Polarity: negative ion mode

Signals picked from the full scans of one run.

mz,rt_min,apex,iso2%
250.944,8.16,1.3e1,-
303.779,8.16,6.1e0,-
167.875,8.16,4.8e0,-
245.814,8.18,3.0e0,-
101.967,8.20,4.1e0,-
318.773,8.21,5.1e0,-
137.012,8.23,1.0e1,-
114.930,8.23,5.1e0,-
301.784,8.25,8.1e0,-
190.893,8.25,8.1e0,-
136.894,8.26,9.1e0,-
145.894,8.28,1.3e1,-
220.837,8.28,5.1e0,-
102.939,8.30,1.5e1,-
304.785,8.32,1.2e1,-
174.867,8.32,1.2e1,-
244.856,8.32,1.2e1,-
190.925,8.33,7.3e0,-
117.928,8.35,1.1e1,-
259.823,8.35,9.1e0,-
310.787,8.35,7.5e0,-
112.985,8.35,7.1e0,-
177.866,8.37,1.0e1,-
103.920,8.37,7.1e0,-
200.896,8.38,1.4e1,-
129.937,8.38,4.1e0,-
215.164,8.40,3.0e0,-
140.897,8.42,1.6e1,-
145.899,8.43,1.1e1,-
187.882,8.43,9.1e0,-
240.858,8.43,9.1e0,-
190.890,8.43,8.1e0,-
248.938,8.47,1.6e1,-
493.214,8.47,1.3e1,-
246.935,8.47,1.2e1,-
262.814,8.47,1.1e1,-
146.940,8.47,8.1e0,-
178.845,8.49,1.2e1,-
102.933,8.49,1.1e1,-
304.787,8.49,1.0e1,-
319.755,8.49,5.4e0,-
188.888,8.49,5.1e0,-
117.926,8.50,1.1e1,-
248.943,8.52,1.3e1,-
129.931,8.52,4.4e0,-
190.928,8.52,4.3e0,-
321.745,8.54,7.1e0,-
256.810,8.54,5.1e0,-
176.843,8.55,1.4e1,-
114.935,8.55,8.1e0,-
101.966,8.55,7.1e0,-
238.866,8.55,6.1e0,-
174.867,8.59,1.4e1,-
189.852,8.60,5.1e0,-
140.901,8.62,1.2e1,-
118.922,8.62,9.2e0,-
243.851,8.69,6.9e0,-
306.782,8.71,1.1e1,-
169.876,8.74,4.1e0,-
102.953,8.76,1.4e1,-
148.901,8.76,1.2e1,-
220.817,8.79,4.1e0,-
308.782,8.81,1.0e1,-
190.887,8.83,1.2e1,-
250.936,8.83,9.3e0,-
300.801,8.83,5.1e0,-
137.005,8.84,1.4e1,-
100.933,8.84,1.0e1,-
103.920,8.86,8.1e0,-
243.857,8.86,6.4e0,-
240.863,8.88,1.0e1,-
220.821,8.89,7.1e0,-
246.931,8.89,7.1e0,-
142.903,8.89,7.1e0,-
101.925,8.91,5.1e0,-
264.812,8.93,6.1e0,-
134.892,8.95,9.1e0,-
259.823,8.95,4.1e0,-
148.898,8.96,1.1e1,-
248.943,8.96,8.1e0,-
678.010,9.00,1.0e1,-
112.984,9.00,8.1e0,-
114.936,9.00,7.1e0,-
142.892,9.01,1.8e1,-
246.857,9.01,1.1e1,-
117.923,9.01,7.7e0,-
256.819,9.01,6.1e0,-
143.901,9.03,1.8e1,-
302.779,9.03,8.1e0,-
140.899,9.05,2.0e1,-
143.897,9.05,1.9e1,-
104.929,9.05,9.1e0,-
144.899,9.08,1.4e1,-
145.899,9.08,1.1e1,-
148.901,9.08,1.0e1,-
200.890,9.10,2.0e1,-
137.011,9.12,1.0e1,-
118.928,9.12,9.1e0,-
117.930,9.13,1.0e1,-
636.998,9.13,9.2e0,-
169.875,9.15,4.8e0,-
635.017,9.17,1.6e1,-
262.815,9.17,9.1e0,-
146.939,9.17,9.0e0,-
114.932,9.17,5.0e0,-
142.892,9.18,1.6e1,-
236.105,9.22,1.0e1,-
167.973,9.25,5.1e0,-
344.858,9.27,7.1e0,-
145.900,9.29,1.0e1,-
112.982,9.29,9.1e0,-
136.892,9.29,5.1e0,-
258.826,9.29,4.1e0,-
117.924,9.30,1.1e1,-
401.796,9.32,8.1e0,-
103.921,9.32,7.1e0,-
242.855,9.34,6.6e0,-
296.797,9.34,5.1e0,-
104.929,9.35,6.1e0,-
101.965,9.35,4.1e0,-
154.942,9.35,4.1e0,-
178.842,9.37,1.4e1,-
145.900,9.37,1.0e1,-
250.941,9.37,8.2e0,-
243.859,9.37,5.1e0,-
215.160,9.39,4.1e0,-
100.931,9.40,1.3e1,-
118.924,9.40,6.1e0,-
145.896,9.46,1.4e1,-
401.807,9.46,1.0e1,-
248.855,9.46,6.1e0,-
262.818,9.47,1.4e1,-
154.948,9.47,4.1e0,-
102.945,9.49,1.9e1,-
184.884,9.49,5.1e0,-
167.882,9.49,4.1e0,-
179.858,9.51,5.1e0,-
168.987,9.51,5.1e0,-
167.874,9.51,5.1e0,-
220.831,9.54,6.4e0,-
246.933,9.56,1.1e1,-
178.840,9.56,1.1e1,-
302.781,9.56,1.0e1,-
145.897,9.56,9.1e0,-
217.818,9.56,4.1e0,-
136.891,9.59,9.6e0,-
118.923,9.59,9.1e0,-
342.852,9.59,5.1e0,-
265.160,9.61,4.1e0,-
368.977,9.63,2.1e1,-
143.901,9.63,1.5e1,-
270.858,9.63,9.1e0,-
166.893,9.63,6.3e0,-
305.778,9.63,5.1e0,-
180.847,9.64,1.2e1,-
260.812,9.64,6.7e0,-
112.982,9.64,6.6e0,-
104.931,9.64,4.1e0,-
114.930,9.66,6.1e0,-
169.875,9.68,7.1e0,-
176.851,9.69,1.9e1,-
100.932,9.69,1.7e1,-
248.942,9.71,7.1e0,-
303.789,9.71,7.1e0,-
178.845,9.73,1.4e1,-
145.905,9.78,1.2e1,-
158.890,9.83,2.4e1,-
145.898,9.86,1.3e1,-
101.967,9.86,5.9e0,-
260.822,9.88,1.0e1,-
146.932,9.88,9.8e0,-
140.902,9.90,1.2e1,-
485.277,9.91,5.1e0,-
117.927,9.93,1.4e1,-
137.005,9.93,9.1e0,-
144.894,9.95,2.2e1,-
201.890,9.95,7.1e0,-
180.839,9.97,1.0e1,-
114.932,9.98,7.1e0,-
305.780,9.98,5.1e0,-
319.752,9.98,4.6e0,-
146.895,10.00,2.5e1,-
174.863,10.02,1.7e1,-
627.655,10.02,4.1e0,-
158.893,10.03,2.4e1,-
401.800,10.03,8.1e0,-
140.899,10.05,1.3e1,-
202.886,10.05,7.1e0,-
238.861,10.05,4.7e0,-
261.823,10.07,7.0e0,-
176.851,10.10,1.6e1,-
154.945,10.10,6.1e0,-
169.879,10.12,8.1e0,-
118.925,10.12,7.1e0,-
238.871,10.12,4.1e0,-
202.890,10.14,8.3e0,-
187.889,10.14,6.5e0,-
302.779,10.15,9.1e0,-
259.816,10.17,6.9e0,-
148.899,10.19,1.0e1,-
